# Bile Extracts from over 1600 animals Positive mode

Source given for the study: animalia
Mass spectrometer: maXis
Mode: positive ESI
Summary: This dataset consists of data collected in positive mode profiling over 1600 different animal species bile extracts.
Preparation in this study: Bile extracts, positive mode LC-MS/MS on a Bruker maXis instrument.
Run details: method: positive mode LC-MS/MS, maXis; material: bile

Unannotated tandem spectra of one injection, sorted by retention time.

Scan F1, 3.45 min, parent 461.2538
strong (>30%): 187.1088 212.1064 313.1419 295.1377
medium (5-30%): 183.1122 188.1141 120.0788 216.1010 310.2126 285.1548 114.0639 202.0866 213.1221 129.1015 279.1508 367.1935 267.1430 187.1379 198.0701 240.1276 199.1064 217.1405 412.2031 408.2292 175.0877 341.1577 303.1008 183.1481

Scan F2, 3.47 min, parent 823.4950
strong (>30%): 344.1807
medium (5-30%): 345.1843 227.1007 367.2314 554.3129 183.1503 270.1803 480.3156 199.1078 282.1808 555.3179 169.0966 625.3572 296.1543 211.1440 171.1515 199.1424 213.1191 452.3209 229.1174 247.1271 481.3208
weak (<5%): 263.1374 228.1055 437.2376 626.3539

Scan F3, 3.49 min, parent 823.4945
strong (>30%): 344.1796
medium (5-30%): 554.3185 227.1032 367.2320 345.1861 183.1503 282.1797 211.1423 270.1831 169.0960 625.3534 480.3116 452.3188 823.4861 199.1457 199.1075 457.2755 229.1153 296.1495 555.3289 338.2395 626.3525
weak (<5%): 247.1297 345.1481 326.1751 254.1821 437.2322 213.1222

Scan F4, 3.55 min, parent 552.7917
strong (>30%): 230.1128
medium (5-30%): 136.0729 231.1117 148.0053 213.0828 235.1440 403.1890 427.2477 346.1742 217.1344 133.0569 155.0811 482.2341 500.2457 341.2164 256.1268 229.1580 212.1055 245.1309 385.1912 246.1391 263.1369 114.0659 404.1899
weak (<5%): 302.1458 195.1182 279.1474 518.2545

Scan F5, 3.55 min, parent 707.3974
strong (>30%): 213.1240 297.1417 198.0750 396.2139
medium (5-30%): 211.1456 397.2087 214.1220 226.1184 298.1487 187.1066 213.0695 197.1278 268.1714 114.0648 421.2237 213.1617 242.1500 115.0903 209.0912 183.1437 215.1397 229.1560 116.0674 328.1479 313.1479 705.3735 263.1275 427.2565

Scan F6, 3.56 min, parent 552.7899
strong (>30%): 230.1126
medium (5-30%): 235.1422 183.1504 245.1198 346.1793 136.0754 213.0846 217.1352 403.1965 133.0603 341.2188 500.2524 231.1183 328.1708 263.1443 306.1459
weak (<5%): 461.2535 211.1456 240.1736 213.0513 385.1902 385.1608 148.0069

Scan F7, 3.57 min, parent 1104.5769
strong (>30%): 230.1139 1104.5752 842.4446 875.4798 613.3329 598.3153
medium (5-30%): 843.4468 497.2678 876.4731 346.1672 440.2467 231.1222 614.3505 498.2734 875.4044 615.3468 585.3317 844.4628 403.1964 441.2510 666.3425 369.2149 341.2151 847.4765 360.1852 599.3295 328.1601 665.3458

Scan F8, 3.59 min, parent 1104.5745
strong (>30%): 230.1123 842.4501 613.3359 1104.5867 875.4703 598.3225 497.2742
medium (5-30%): 843.4402 346.1764 614.3427 876.4784 440.2312 599.3052 369.2112 665.3384 585.3411 263.1390 403.2012 231.1171 498.2630 341.2136 844.4637 847.4672 245.1275 608.3124 666.3440 848.4939 360.1923

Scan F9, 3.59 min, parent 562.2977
strong (>30%): 263.1352 136.0763 230.1091 120.0815 235.1458
medium (5-30%): 217.1348 229.1606 326.1736 245.1245 536.2888 264.1500 169.1305 229.1421 197.1295 213.1224 226.1544 133.0868 166.0833 373.2236 243.1323 440.2896 355.1310 257.1571 227.1006 170.1383 261.1270 230.1617 437.2045

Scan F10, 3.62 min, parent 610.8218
strong (>30%): 263.1387 217.1347 229.1537
medium (5-30%): 245.1195 226.1552 166.0846 264.1386 120.0821 326.1656 183.1501 218.1366 389.2170 489.2307 211.1418 246.1327 588.3055 227.1683 169.1315 608.2982 230.1561 213.1106 570.2870 282.1822 439.2959 209.0839 421.2248 129.1022 197.1310

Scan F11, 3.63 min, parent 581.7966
strong (>30%): 230.1127
medium (5-30%): 213.0850 245.1302 183.1482 217.1349 229.1524 579.3201 385.1934 326.2007 136.0762 211.1443 120.0759 231.1180 500.2461 283.1772 293.1424 328.1668 218.1314 195.1186 302.1491 116.0656 485.2811 215.1451 353.1803 133.0821 279.1339 321.1166 155.0701

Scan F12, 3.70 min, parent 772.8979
strong (>30%): 213.1229
medium (5-30%): 226.1197 434.1990 542.2670 360.1953 644.3423 689.3394 214.1267 323.1808 244.1234 436.2608 645.3580 406.2019 209.0847 690.3354 661.3362 245.1265 690.3002 531.2540
weak (<5%): 616.3322 625.3098 136.0807 306.1333 722.3648 243.1345 215.1338 116.0699 217.0811

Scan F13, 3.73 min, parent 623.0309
strong (>30%): 540.0059 623.0333 477.9901 558.0160
medium (5-30%): 475.9931 393.9709 455.9873 415.9757 541.0085 413.9753 331.9544 351.9584 289.9439 457.9821 269.9358 333.9533 353.9559
weak (<5%): 478.9818 309.9523 287.9477 291.9383 395.9635 125.9913 290.9256 349.9686 391.9753 371.9681

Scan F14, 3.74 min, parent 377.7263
strong (>30%): 197.1289 296.1961 169.1337
medium (5-30%): 263.1375 297.2070 198.1341 367.2634 294.1855 360.1900 195.1103 211.1403 365.2628
weak (<5%): 111.0638 257.1081 294.0755 172.0426 124.1109 368.2772 133.1049 105.0696 184.0996 366.2548 183.0293 252.1653 305.1670 294.1466

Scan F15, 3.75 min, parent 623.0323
strong (>30%): 540.0067 623.0322 477.9897 558.0161
medium (5-30%): 475.9922 455.9874 393.9683 415.9732 331.9527 413.9743 541.0128 289.9423 351.9603 457.9822 291.9392 333.9520 353.9529 290.9270 478.9899 309.9521 311.9476 245.9387
weak (<5%): 287.9448 352.9528 371.9701 329.9577 349.9620

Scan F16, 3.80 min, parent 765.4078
strong (>30%): 244.1286
medium (5-30%): 245.1097 213.1265 263.1343 360.2009 613.3286 421.2130 114.0684 229.1526 148.0882 211.1297 585.3393 281.1238 614.3453 394.2104 656.3369 765.4047
weak (<5%): 412.2216 618.3462 227.1034 762.3524 392.1808 590.2028 212.1078 264.1492 201.1251 422.2543 215.1314

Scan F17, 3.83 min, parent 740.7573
strong (>30%): 296.1943 197.1281 169.1326 395.2612
medium (5-30%): 600.3748 226.1538 396.2657 213.1246 736.4410 297.1942 276.1515 583.3225 227.0998 198.1298 367.2711 492.3189 199.1058 129.1016 342.1714 120.0780 455.2675 737.4448 133.0646 295.1821 375.2208 197.0943 555.3282 245.1260

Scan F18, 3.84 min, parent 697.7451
strong (>30%): 296.1967 169.1332 197.1289 395.2598 471.3285
medium (5-30%): 226.1554 227.1031 583.3236 342.1780 198.1294 367.2748 242.1421 455.2623 472.3080 492.3089 396.2641 297.1990 101.0706 129.1010 627.4211 199.1422 295.1870 213.1263 226.1213 395.2113 340.1819 554.3392 493.3171

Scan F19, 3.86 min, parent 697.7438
strong (>30%): 296.1950 197.1285 395.2623 169.1338 471.3323 226.1545 583.3125
medium (5-30%): 492.3210 227.1027 342.1803 297.1970 455.2687 170.1358 367.2661 242.1488 472.3098 396.2721 198.1322 340.1870 226.1200 246.1800 297.1630 427.2683 584.3152 199.1083 622.0369 199.1406 493.3200

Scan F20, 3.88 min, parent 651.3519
strong (>30%): 213.1233 214.1253
medium (5-30%): 226.1167 340.1606 245.1179 235.1407 296.1862 255.1716 403.1997 342.1751 213.0693 454.2356 312.1659 622.0217 453.2443 649.3605 340.1315 158.1202 263.1527 235.1212 346.1765 256.1782 585.3322 243.1155 116.0676 159.0771 211.1530 613.2979

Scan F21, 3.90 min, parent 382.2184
strong (>30%): 382.2180
medium (5-30%): 307.1873 325.1949
weak (<5%): 326.2001 364.2100 309.2032 306.2067 308.1914 331.2159 280.1185 338.2323 326.1518 307.1070

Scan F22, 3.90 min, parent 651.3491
strong (>30%): 213.1203
medium (5-30%): 340.1741 235.1395 613.3360 226.1163 263.1447 187.1468 281.1209 214.1309 213.0709 198.0930 312.1603 309.1529 227.1012 648.3585 354.1695 568.2451 255.1671 545.2368 226.0916 184.0747 649.3364 219.1299 403.1960 421.2524 538.3127 244.1238 235.1159

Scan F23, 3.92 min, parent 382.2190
strong (>30%): 382.2181
medium (5-30%): 307.1918 325.1925
weak (<5%): 364.2033 301.1261 320.2126 348.2348 326.1698 169.1179 240.1380 213.0938 321.2238 114.0679 177.1163 331.2148 148.8703 283.0196 336.1255 133.0792 309.9796 143.0816 190.0990 229.0652 189.1571 289.1801 301.1783 321.0847 112.0769

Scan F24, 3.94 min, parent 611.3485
strong (>30%): 245.1128
medium (5-30%): 296.1946 197.1282 583.3252 246.1166 342.1798 455.2630 395.2628 169.1333 492.3162
weak (<5%): 242.1504 456.2676 148.0610

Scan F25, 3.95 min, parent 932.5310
strong (>30%): 395.2664 296.1954 197.1269 396.2723
medium (5-30%): 367.2616 297.1967 244.1627 492.3205 169.1363 368.2660 213.1227 734.9025 171.1525 886.4677 560.2579 214.1234
weak (<5%): 735.9010 735.3821 199.1463

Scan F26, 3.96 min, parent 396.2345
strong (>30%): 396.2340
medium (5-30%): 339.2112 321.1991
weak (<5%): 322.2057 98.9814 378.2230 199.0736 394.2127 376.2014 140.0657 340.2207 177.9989 200.1254 145.1080 303.1915 158.1316 143.0055 140.0389 375.1929 347.1932 288.1693 161.1192 281.1602 290.1277 394.2478 242.0694 370.2110 129.0736

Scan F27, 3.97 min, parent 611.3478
strong (>30%): 245.1137
medium (5-30%): 296.1975 197.1262 342.1805 583.3243 246.1179 169.1346 395.2625 584.3256 455.2697
weak (<5%): 492.3259 148.0613 297.1828 367.2767

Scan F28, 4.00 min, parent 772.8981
strong (>30%): 213.1227
medium (5-30%): 226.1181 214.1260 689.3333 434.1960 542.2540 245.1318 360.1936 690.3411 531.2642 133.0852 245.1083 437.2435 120.0694 296.1952 406.1906 644.3288 323.1776 543.2805 340.1563 361.2040 209.0933 435.1974
weak (<5%): 409.1864 691.3218 340.1911 570.2415 183.1489

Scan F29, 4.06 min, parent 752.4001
strong (>30%): 296.1962 197.1275 505.2316 395.2628 279.1368
medium (5-30%): 169.1337 367.2693 166.0527 297.1995 583.3259 227.1040 396.2661 506.2350 198.1311 340.1847 492.3198 736.4452 752.3952 555.2662
weak (<5%): 455.2633 368.2725 584.3198 417.2489 507.2223 555.7755

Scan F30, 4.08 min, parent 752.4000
strong (>30%): 296.1951 197.1284 395.2619 505.2320 169.1346 279.1372
medium (5-30%): 166.0514 506.2211 583.3267 297.1995 367.2719 227.1044 396.2631 198.1319 455.2611 199.1053 297.1740 492.3196 228.1109 368.2710 199.1436 417.2495 280.1331 507.2412 752.3995 584.3237 279.1059 294.1888
